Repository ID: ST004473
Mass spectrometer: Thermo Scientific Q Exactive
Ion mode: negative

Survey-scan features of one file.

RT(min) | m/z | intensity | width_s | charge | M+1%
8.34 | 182.010 | 9.7e5 | 21 | - | -
8.34 | 164.003 | 2.5e5 | 4 | - | -
8.36 | 141.071 | 2.5e5 | 5 | - | -
8.38 | 179.038 | 1.0e6 | 2 | - | -
8.38 | 94.030 | 4.7e5 | 22 | 1 | 6
8.38 | 157.123 | 5.7e5 | 357 | - | -
8.39 | 537.665 | 2.1e5 | 16 | - | -
8.42 | 179.038 | 1.0e6 | 3 | - | -
8.42 | 141.070 | 2.6e5 | 10 | - | -
8.47 | 112.986 | 9.4e5 | 113 | - | -
8.49 | 163.990 | 2.5e5 | 5 | - | -
8.50 | 116.051 | 3.7e5 | 23 | - | -
8.50 | 225.065 | 1.9e5 | 20 | - | -
8.53 | 164.002 | 3.2e5 | 2 | - | -
8.54 | 140.964 | 2.6e5 | 8 | - | -
8.55 | 164.005 | 8.9e5 | 5 | - | -
8.55 | 140.963 | 2.5e5 | 6 | - | -
8.55 | 261.041 | 2.2e5 | 20 | - | -
8.55 | 299.071 | 2.1e5 | 16 | - | -
8.55 | 219.176 | 1.8e5 | 51 | - | -
8.56 | 164.138 | 9.3e5 | 2 | 1 | 9
8.56 | 285.086 | 4.4e5 | 19 | 1 | 16
8.57 | 525.665 | 2.8e5 | 15 | - | -
8.57 | 164.140 | 7.6e5 | 3 | 1 | 11
8.58 | 179.038 | 1.1e6 | 19 | - | -
8.58 | 140.964 | 2.7e5 | 4 | - | -
8.59 | 164.005 | 1.1e6 | 4 | - | -
8.59 | 114.936 | 3.4e5 | 5 | - | -
8.60 | 204.064 | 4.0e5 | 24 | - | -
8.61 | 130.134 | 3.4e5 | 2 | - | -
8.62 | 200.048 | 2.0e5 | 24 | - | -
8.62 | 329.151 | 1.9e5 | 16 | - | -
8.63 | 166.078 | 3.1e5 | 25 | - | -
8.63 | 140.965 | 2.5e5 | 14 | - | -
8.63 | 165.069 | 3.9e5 | 23 | - | -
8.63 | 158.061 | 3.4e5 | 25 | - | -
8.64 | 260.060 | 4.9e5 | 25 | - | -
8.64 | 87.045 | 5.2e5 | 14 | - | -
8.65 | 130.134 | 5.1e5 | 2 | - | -
8.65 | 126.905 | 6.8e5 | 93 | - | -
8.65 | 117.019 | 5.8e5 | 2 | - | -
8.65 | 248.054 | 2.1e5 | 26 | - | -
8.65 | 249.049 | 2.0e5 | 26 | - | -
8.66 | 340.034 | 4.7e5 | 26 | - | -
8.66 | 222.030 | 3.2e5 | 28 | - | -
8.66 | 115.076 | 5.1e5 | 4 | - | -
8.66 | 164.153 | 3.8e5 | 7 | 1 | 10
8.66 | 171.139 | 2.6e5 | 352 | - | -
8.66 | 342.029 | 2.0e5 | 23 | - | -
8.68 | 126.905 | 6.8e5 | 4 | - | -
8.68 | 117.019 | 6.2e5 | 6 | 1 | 7
8.69 | 87.009 | 6.3e5 | 2 | - | -
8.69 | 141.070 | 2.8e5 | 5 | - | -
8.69 | 130.134 | 8.0e5 | 3 | - | -
8.69 | 130.146 | 2.6e5 | 3 | - | -
8.71 | 130.041 | 9.6e5 | 4 | - | -
8.71 | 164.006 | 9.3e5 | 12 | - | -
8.71 | 164.140 | 7.9e5 | 4 | - | -
8.71 | 164.152 | 3.5e5 | 4 | - | -
8.71 | 199.170 | 2.4e5 | 177 | - | -
8.72 | 106.041 | 4.4e5 | 2 | - | -
8.73 | 163.992 | 3.5e5 | 15 | - | -
8.74 | 115.076 | 5.1e5 | 3 | - | -
8.74 | 130.144 | 4.4e5 | 1 | - | -
8.74 | 130.029 | 3.4e5 | 3 | - | -
8.74 | 524.657 | 1.9e5 | 15 | 2 | 53
8.75 | 126.905 | 6.2e5 | 1 | - | -
8.76 | 87.045 | 5.1e5 | 21 | - | -
8.76 | 101.061 | 4.2e5 | 2 | - | -
8.77 | 179.038 | 1.0e6 | 6 | - | -
8.77 | 143.108 | 3.9e5 | 355 | - | -
8.78 | 164.140 | 6.1e5 | 5 | - | -
8.78 | 164.153 | 3.1e5 | 7 | - | -
8.78 | 130.029 | 2.1e5 | 4 | - | -
8.78 | 87.009 | 6.7e5 | 5 | - | -
8.79 | 117.019 | 5.5e5 | 3 | - | -
8.79 | 115.077 | 4.9e5 | 9 | - | -
8.81 | 87.009 | 7.1e5 | 8 | - | -
8.82 | 119.017 | 1.2e6 | 16 | - | -
8.82 | 106.041 | 7.6e5 | 1 | - | -
8.83 | 117.019 | 5.2e5 | 5 | - | -
8.83 | 317.148 | 2.1e5 | 21 | - | -
8.84 | 126.905 | 6.3e5 | 3 | - | -
8.84 | 242.078 | 4.2e5 | 29 | - | -
8.86 | 173.082 | 4.2e5 | 48 | - | -
8.87 | 126.905 | 6.4e5 | 3 | - | -
8.87 | 130.032 | 1.8e5 | 2 | - | -
8.87 | 130.144 | 7.2e5 | 4 | 1 | 7
8.87 | 164.151 | 1.9e5 | 4 | - | -
8.88 | 130.042 | 1.3e6 | 6 | - | -
8.90 | 101.024 | 4.9e5 | 5 | - | -
8.91 | 130.030 | 8.3e5 | 7 | - | -
8.91 | 73.029 | 4.7e5 | 3 | - | -
8.92 | 106.041 | 1.9e5 | 6 | - | -
8.92 | 130.145 | 8.4e5 | 2 | - | -
8.94 | 215.129 | 6.0e5 | 23 | - | -
8.95 | 130.144 | 9.1e5 | 2 | 1 | 7
8.95 | 164.005 | 3.8e5 | 5 | - | -
8.96 | 87.009 | 6.2e5 | 3 | 1 | 6
8.96 | 73.029 | 4.8e5 | 2 | - | -
8.96 | 130.030 | 9.7e5 | 2 | - | -
8.98 | 130.031 | 9.3e5 | 2 | - | -
8.98 | 73.029 | 4.5e5 | 1 | - | -
8.98 | 190.109 | 2.7e5 | 30 | - | -
8.98 | 114.936 | 4.2e5 | 21 | - | -
8.98 | 130.201 | 1.9e5 | 9 | - | -
8.99 | 119.017 | 1.3e6 | 8 | - | -
8.99 | 131.071 | 2.6e5 | 49 | - | -
9.00 | 101.061 | 3.7e5 | 13 | - | -
9.00 | 130.030 | 1.0e6 | 2 | - | -
9.00 | 130.143 | 6.4e5 | 2 | - | -
9.00 | 73.029 | 4.7e5 | 2 | - | -
9.00 | 265.075 | 3.5e5 | 116 | - | -
9.00 | 188.046 | 2.8e5 | 43 | - | -
9.01 | 115.077 | 4.8e5 | 17 | - | -
9.02 | 213.094 | 3.1e5 | 50 | - | -
9.03 | 293.176 | 2.0e5 | 66 | - | -
9.04 | 308.045 | 3.3e5 | 48 | - | -
9.04 | 119.017 | 1.3e6 | 3 | - | -
9.04 | 226.075 | 8.0e5 | 36 | - | -
9.04 | 283.164 | 5.2e5 | 19 | - | -
9.05 | 131.035 | 1.5e6 | 2 | - | -
9.05 | 179.038 | 1.0e6 | 33 | - | -
9.05 | 131.084 | 8.1e5 | 51 | 1 | 9
9.05 | 86.000 | 7.8e5 | 4 | - | -
9.05 | 87.009 | 6.7e5 | 3 | - | -
9.05 | 126.905 | 5.9e5 | 7 | - | -
9.05 | 114.936 | 4.5e5 | 3 | - | -
9.05 | 261.182 | 3.1e5 | 18 | - | -
9.05 | 119.947 | 4.4e5 | 20 | - | -
9.05 | 98.967 | 3.9e5 | 109 | - | -
9.06 | 170.080 | 5.3e5 | 49 | 1 | 8
9.06 | 306.050 | 8.1e5 | 52 | - | -
9.06 | 101.024 | 4.8e5 | 6 | - | -
9.06 | 377.123 | 2.3e5 | 24 | - | -
9.07 | 140.964 | 3.0e5 | 19 | - | -
9.07 | 214.070 | 2.3e5 | 51 | - | -
9.08 | 201.113 | 7.0e5 | 18 | - | -
9.08 | 114.936 | 4.1e5 | 4 | - | -
9.08 | 119.017 | 1.2e6 | 4 | - | -
9.08 | 73.029 | 4.7e5 | 3 | - | -
9.08 | 106.041 | 2.5e5 | 2 | - | -
9.09 | 131.138 | 2.0e5 | 23 | - | -
9.10 | 130.202 | 2.1e5 | 6 | - | -
9.12 | 215.065 | 1.8e5 | 37 | - | -
9.12 | 126.905 | 5.7e5 | 3 | - | -
9.13 | 130.145 | 9.5e5 | 3 | - | -
9.13 | 130.031 | 9.5e5 | 4 | - | -
9.13 | 73.029 | 4.2e5 | 3 | - | -
9.14 | 87.009 | 6.9e5 | 10 | - | -
9.16 | 119.017 | 1.2e6 | 4 | - | -
9.16 | 130.031 | 8.7e5 | 3 | - | -
9.17 | 114.936 | 4.4e5 | 4 | - | -
9.18 | 130.202 | 1.9e5 | 4 | - | -
9.19 | 119.947 | 3.7e5 | 14 | - | -
9.20 | 73.029 | 4.4e5 | 5 | - | -
9.20 | 103.040 | 2.8e5 | 3 | - | -
9.21 | 130.137 | 2.5e5 | 1 | - | -
9.22 | 119.017 | 1.1e6 | 3 | - | -
9.22 | 126.905 | 6.0e5 | 4 | - | -
9.24 | 114.936 | 5.0e5 | 4 | - | -
9.24 | 141.070 | 3.3e5 | 8 | - | -
9.26 | 119.017 | 1.1e6 | 3 | - | -
9.26 | 106.041 | 3.6e5 | 2 | - | -
9.26 | 73.029 | 4.6e5 | 12 | - | -
9.28 | 130.145 | 7.5e5 | 8 | - | -
9.29 | 130.042 | 4.9e5 | 2 | - | -
9.30 | 131.035 | 7.4e5 | 21 | - | -
9.31 | 130.030 | 7.7e5 | 7 | - | -
9.32 | 140.963 | 3.3e5 | 5 | - | -
9.33 | 119.017 | 9.7e5 | 4 | - | -
9.33 | 126.905 | 5.7e5 | 2 | - | -
9.33 | 103.040 | 3.0e5 | 7 | - | -
9.37 | 101.024 | 4.9e5 | 19 | - | -
9.37 | 103.040 | 3.1e5 | 2 | - | -
9.38 | 141.070 | 3.3e5 | 10 | - | -
9.40 | 119.017 | 9.4e5 | 3 | - | -
9.42 | 126.905 | 5.8e5 | 4 | - | -
9.43 | 119.017 | 1.0e6 | 2 | - | -
9.44 | 106.041 | 3.5e5 | 2 | - | -
9.44 | 73.029 | 3.7e5 | 3 | - | -
9.45 | 119.017 | 9.7e5 | 3 | - | -
9.45 | 179.038 | 8.1e5 | 1 | - | -
9.45 | 119.947 | 3.5e5 | 24 | - | -
9.46 | 87.009 | 6.4e5 | 15 | - | -
9.46 | 114.936 | 5.4e5 | 16 | - | -
9.46 | 140.963 | 3.2e5 | 5 | - | -
9.49 | 126.905 | 5.7e5 | 3 | - | -
9.49 | 141.071 | 3.4e5 | 2 | - | -
9.50 | 124.984 | 3.2e5 | 76 | - | -
9.50 | 140.963 | 3.0e5 | 3 | - | -
9.51 | 148.044 | 1.5e6 | 4 | - | -
9.51 | 130.144 | 8.1e5 | 12 | - | -
9.51 | 119.017 | 9.2e5 | 3 | - | -
9.51 | 73.029 | 3.9e5 | 5 | - | -
9.52 | 130.029 | 3.5e5 | 4 | - | -
9.52 | 131.071 | 1.9e5 | 49 | - | -
9.52 | 130.030 | 8.4e5 | 4 | - | -
9.52 | 288.077 | 4.9e5 | 49 | 1 | 13
9.54 | 179.038 | 7.8e5 | 6 | - | -
